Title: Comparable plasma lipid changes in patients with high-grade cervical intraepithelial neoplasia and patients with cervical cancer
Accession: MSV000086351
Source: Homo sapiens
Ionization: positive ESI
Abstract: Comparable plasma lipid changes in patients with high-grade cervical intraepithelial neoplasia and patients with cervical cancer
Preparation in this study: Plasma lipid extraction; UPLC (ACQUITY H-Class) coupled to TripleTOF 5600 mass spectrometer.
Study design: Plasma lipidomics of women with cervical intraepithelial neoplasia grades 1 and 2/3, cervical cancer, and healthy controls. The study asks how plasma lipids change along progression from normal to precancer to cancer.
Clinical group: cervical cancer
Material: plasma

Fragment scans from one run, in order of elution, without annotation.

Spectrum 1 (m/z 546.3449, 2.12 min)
71.088 28
494.310 57
529.364 57
546.337 999
546.344 999

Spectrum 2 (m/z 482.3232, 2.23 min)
184.073 275
283.170 167
465.357 167
482.324 999

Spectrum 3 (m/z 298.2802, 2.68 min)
248.238 109
248.249 277
256.957 223
256.968 223
256.975 109
262.179 54
263.129 54
264.240 54
265.265 54
266.248 109
266.255 223
268.330 54
269.138 54
281.243 54
282.052 54
298.276 999
298.281 722

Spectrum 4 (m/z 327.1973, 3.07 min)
98.987 333
174.983 333
174.993 999
250.997 747
251.008 666
327.195 414

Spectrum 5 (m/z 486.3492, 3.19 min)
59.060 65
62.064 65
293.118 65
345.324 131
345.329 398
391.982 65
401.154 65
403.856 65
405.274 65
425.283 65
425.953 65
426.181 65
468.312 131
468.337 202
486.345 999
486.354 934

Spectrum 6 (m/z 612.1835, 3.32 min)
315.250 85
480.328 85
577.474 85
595.482 85
595.489 85
612.181 999
612.188 608

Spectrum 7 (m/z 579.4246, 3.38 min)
59.060 38
482.353 75
570.897 75
570.914 116
579.422 999

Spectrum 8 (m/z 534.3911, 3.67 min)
88.119 49
199.031 49
237.191 49
271.204 49
358.154 49
392.816 49
405.806 49
439.251 49
448.828 49
452.395 49
474.891 49
474.946 49
476.252 49
476.289 98
498.241 49
517.270 49
534.389 999
534.395 548

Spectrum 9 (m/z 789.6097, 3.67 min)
161.124 34
221.143 34
696.493 34
697.145 34
700.567 34
705.129 34
707.664 34
727.259 34
727.801 34
728.163 34
729.204 34
789.600 999
789.612 637
789.620 469

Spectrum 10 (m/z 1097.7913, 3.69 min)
871.639 61
887.659 61
887.836 61
931.767 61
949.803 61
973.652 61
973.850 61
974.701 61
975.871 61
975.994 61
976.060 61
976.175 61
977.871 61
1097.785 569
1097.799 999

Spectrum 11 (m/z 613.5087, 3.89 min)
134.089 54
280.229 54
553.383 54
569.738 109
596.475 109
613.500 668
613.507 999
613.514 500

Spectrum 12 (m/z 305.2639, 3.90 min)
59.054 141
114.063 282
288.154 282
305.263 999

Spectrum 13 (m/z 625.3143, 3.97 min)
524.357 386
524.370 386
524.377 331
546.321 109
563.330 109
625.305 999
625.316 777

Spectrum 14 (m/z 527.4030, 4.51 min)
392.749 59
510.426 59
518.875 149
518.888 149
518.894 299
519.380 59
527.396 668
527.406 999

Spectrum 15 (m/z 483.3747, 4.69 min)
88.115 31
340.205 96
466.376 62
474.842 96
474.863 159
474.869 190
474.876 255
483.368 999
483.374 772

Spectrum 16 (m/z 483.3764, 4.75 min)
474.844 178
474.863 293
474.869 235
474.875 293
475.355 115
475.361 178
483.380 999

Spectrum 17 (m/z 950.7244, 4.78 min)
185.123 42
386.363 42
798.754 42
826.841 42
828.853 42
835.505 42
837.748 42
844.748 42
846.630 42
846.745 42
858.826 42
862.934 42
863.212 42
947.787 42
950.721 701
950.734 999

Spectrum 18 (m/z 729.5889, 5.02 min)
283.170 24
655.356 24
665.920 24
666.456 24
667.824 24
667.872 24
685.258 24
729.588 999
729.600 542

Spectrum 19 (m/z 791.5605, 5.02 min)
401.145 54
672.341 54
672.927 54
791.558 951
791.570 999

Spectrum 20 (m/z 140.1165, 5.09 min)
54.985 25
54.994 79
56.967 54
82.066 51
98.081 51
98.974 999
98.977 731
98.983 352
99.090 28
140.116 260

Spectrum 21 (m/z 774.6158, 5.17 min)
177.114 61
684.572 61
684.612 61
686.939 61
774.614 999
774.621 884

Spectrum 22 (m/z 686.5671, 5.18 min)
642.923 97
669.535 150
686.558 999
686.569 795

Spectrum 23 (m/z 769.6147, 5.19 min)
383.205 44
769.606 823
769.613 999
769.621 638

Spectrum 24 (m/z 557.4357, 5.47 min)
59.069 57
266.174 57
428.351 57
435.890 57
453.191 57
457.179 57
465.433 57
495.203 57
495.675 57
506.421 57
513.194 57
535.461 57
539.204 57
540.363 57
548.880 114
557.430 999
557.436 999

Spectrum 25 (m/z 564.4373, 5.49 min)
104.057 30
504.790 59
547.331 59
564.432 875
564.439 999

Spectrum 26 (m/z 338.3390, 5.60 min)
59.063 296
59.068 150
60.070 150
303.295 97
321.305 247
338.339 999

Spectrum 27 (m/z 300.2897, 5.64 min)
133.087 152
177.111 98
177.124 98
240.985 98
283.165 651
283.170 450
283.177 999
283.232 49
283.261 201
283.917 49
300.293 98

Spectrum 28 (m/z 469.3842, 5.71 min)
59.064 109
460.833 109
469.380 999
469.386 717

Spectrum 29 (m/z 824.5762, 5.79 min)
184.069 131
806.526 131
806.534 268
806.547 268
806.559 398
806.567 268
806.591 202
824.570 868
824.582 999

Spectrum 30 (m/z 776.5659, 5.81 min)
72.916 56
758.539 113
758.551 175
758.562 175
758.574 175
776.561 813
776.576 999
